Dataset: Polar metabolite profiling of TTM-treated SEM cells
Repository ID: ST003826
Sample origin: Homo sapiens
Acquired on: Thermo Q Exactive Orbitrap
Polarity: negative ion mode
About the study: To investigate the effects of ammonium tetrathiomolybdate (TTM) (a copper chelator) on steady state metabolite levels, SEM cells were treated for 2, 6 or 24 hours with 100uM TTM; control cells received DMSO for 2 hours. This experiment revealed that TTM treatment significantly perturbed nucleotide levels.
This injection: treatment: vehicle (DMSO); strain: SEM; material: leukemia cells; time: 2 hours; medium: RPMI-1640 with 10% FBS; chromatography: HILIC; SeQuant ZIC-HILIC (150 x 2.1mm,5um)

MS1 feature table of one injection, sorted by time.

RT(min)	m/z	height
0.69	153.997	2.2e6
0.69	350.860	2.4e5
1.11	166.054	2.7e6
1.23	117.928	2.1e5
1.27	272.883	2.2e6
1.27	273.882	4.4e5
1.29	195.905	8.8e5
1.29	170.997	2.9e5
1.29	192.911	2.6e5
1.29	196.903	2.6e5
1.31	116.928	1.9e6
1.33	717.300	2.5e5
1.35	786.532	1.0e6
1.35	836.547	9.4e5
1.35	775.552	7.4e5
1.35	865.506	6.9e5
1.35	812.546	4.8e5
1.35	773.536	4.4e5
1.35	911.567	4.3e5
1.35	909.551	4.2e5
1.37	788.548	3.4e6
1.37	887.567	2.9e6
1.37	834.530	1.2e6
1.37	766.543	1.2e6
1.37	861.553	1.2e6
1.37	863.568	1.1e6
1.37	747.519	1.0e6
1.37	883.537	1.0e6
1.37	534.301	8.2e5
1.37	774.546	7.5e5
1.37	819.520	6.9e5
1.37	810.531	4.8e5
1.37	859.537	3.2e5
1.37	489.276	2.5e5
1.37	72.703	2.3e5
1.37	833.520	2.1e5
1.39	484.305	2.7e6
1.39	312.290	2.0e6
1.39	748.531	1.2e6
1.39	626.272	1.1e6
1.39	328.285	9.4e5
1.39	722.515	9.0e5
1.39	239.059	8.6e5
1.39	760.517	8.3e5
1.39	473.282	7.3e5
1.39	536.503	7.2e5
1.39	313.078	6.3e5
1.39	456.273	4.5e5
1.39	599.500	4.5e5
1.39	802.562	4.3e5
1.39	697.294	3.9e5
1.39	143.915	2.8e5
1.39	134.894	2.7e5
1.39	791.546	2.6e5
1.39	668.282	1.9e5
1.41	284.259	1.9e6
1.41	434.308	1.1e6
1.41	165.040	1.1e6
1.41	282.280	7.4e5
1.41	698.560	6.6e5
1.41	746.514	5.3e5
1.41	326.187	4.9e5
1.41	223.028	4.4e5
1.41	714.509	2.9e5
1.41	326.270	2.6e5
1.41	873.607	2.2e5
1.41	826.562	2.1e5
1.41	816.541	2.0e5
1.43	750.548	1.5e6
1.43	339.200	8.8e5
1.43	822.579	7.5e5
1.43	767.547	6.7e5
1.43	842.558	5.4e5
1.43	778.563	5.1e5
1.43	814.562	3.3e5
1.43	804.578	2.7e5
1.43	535.305	2.4e5
1.43	517.316	2.2e5
1.43	533.311	2.0e5
1.45	818.557	2.4e6
1.45	764.525	1.1e6
1.45	790.547	7.1e5
1.45	866.557	5.7e5
1.45	393.769	3.8e5
1.45	840.542	2.5e5
1.45	421.225	2.1e5
1.45	313.164	2.0e5
1.47	325.184	2.5e6
1.47	793.545	1.5e6
1.47	844.575	1.1e6
1.47	868.574	9.9e5
1.47	265.147	5.5e5
1.47	724.529	5.3e5
1.47	700.531	4.5e5
1.47	913.581	3.0e5
1.49	311.168	3.2e6
1.49	251.165	1.9e6
1.49	297.152	1.9e6
1.49	742.541	1.7e6
1.49	751.551	7.0e5
1.49	298.942	5.9e5
1.49	268.982	5.2e5
1.49	334.001	5.1e5
1.49	341.179	3.5e5
1.49	388.155	3.4e5
1.49	834.586	2.6e5
1.49	91.177	2.2e5
1.49	318.979	2.2e5
1.49	506.287	2.2e5
1.51	281.248	1.6e6
1.51	870.589	9.7e5
1.51	226.008	7.7e5
1.51	752.563	7.3e5
1.51	768.558	7.1e5
1.51	892.573	6.9e5
1.51	290.990	6.9e5
1.51	313.238	4.5e5
1.51	153.990	4.3e5
1.51	806.557	4.2e5
1.51	816.032	4.1e5
1.51	832.573	3.7e5
1.51	230.994	3.4e5
1.51	289.023	3.1e5
1.51	294.982	2.8e5
1.51	235.170	2.5e5
1.51	409.223	2.5e5
1.51	150.014	2.4e5
1.51	225.999	2.2e5
1.51	312.972	2.2e5
1.51	340.203	2.1e5
1.52	276.987	2.2e6
1.52	847.594	2.0e6
1.52	447.133	1.1e6
1.52	350.016	9.9e5
1.52	506.977	8.6e5
1.52	388.060	6.7e5
1.52	269.248	6.1e5
1.52	331.140	5.9e5
1.52	337.012	5.7e5
1.52	894.588	5.5e5
1.52	872.603	5.4e5
1.52	860.612	5.1e5
1.52	616.472	4.2e5
1.52	699.563	4.0e5
1.52	850.612	3.9e5
1.52	327.163	3.4e5
1.52	250.144	3.3e5
1.52	233.154	3.2e5
1.52	94.224	3.1e5
1.52	218.986	2.9e5
1.52	171.987	2.4e5
1.52	770.569	2.2e5
1.54	275.979	2.3e6
1.54	180.012	2.1e6
1.54	798.251	2.0e6
1.54	522.920	2.0e6
1.54	94.114	1.6e6
1.54	224.002	1.3e6
1.54	259.984	1.3e6
1.54	212.002	1.2e6
1.54	185.968	1.2e6
1.54	94.112	9.8e5
1.54	227.201	9.2e5
1.54	426.987	8.0e5
1.54	135.030	8.0e5
1.54	878.974	7.8e5
1.54	105.751	7.5e5
1.54	312.172	7.4e5
1.54	382.997	7.2e5
1.54	168.966	7.2e5
1.54	832.985	6.7e5
1.54	363.977	6.2e5
1.54	369.980	6.0e5
1.54	94.753	5.9e5
1.54	179.017	5.8e5
1.54	94.226	5.5e5
1.54	806.593	5.1e5
1.54	227.016	4.6e5
1.54	182.028	4.5e5
1.54	135.986	4.1e5
1.54	790.526	3.9e5
1.54	207.139	3.7e5
1.54	486.939	3.4e5
1.54	253.217	3.2e5
1.54	373.991	3.1e5
1.54	321.001	3.1e5
1.54	214.000	3.1e5
1.54	316.010	2.8e5
1.54	225.010	2.7e5
1.54	94.334	2.1e5
1.54	74.025	1.9e5
1.56	169.991	3.4e6
1.56	792.542	3.2e6
1.56	408.980	3.1e6
1.56	763.564	2.3e6
1.56	391.023	1.9e6
1.56	420.032	1.6e6
1.56	260.992	1.5e6
1.56	815.030	1.1e6
1.56	123.999	9.3e5
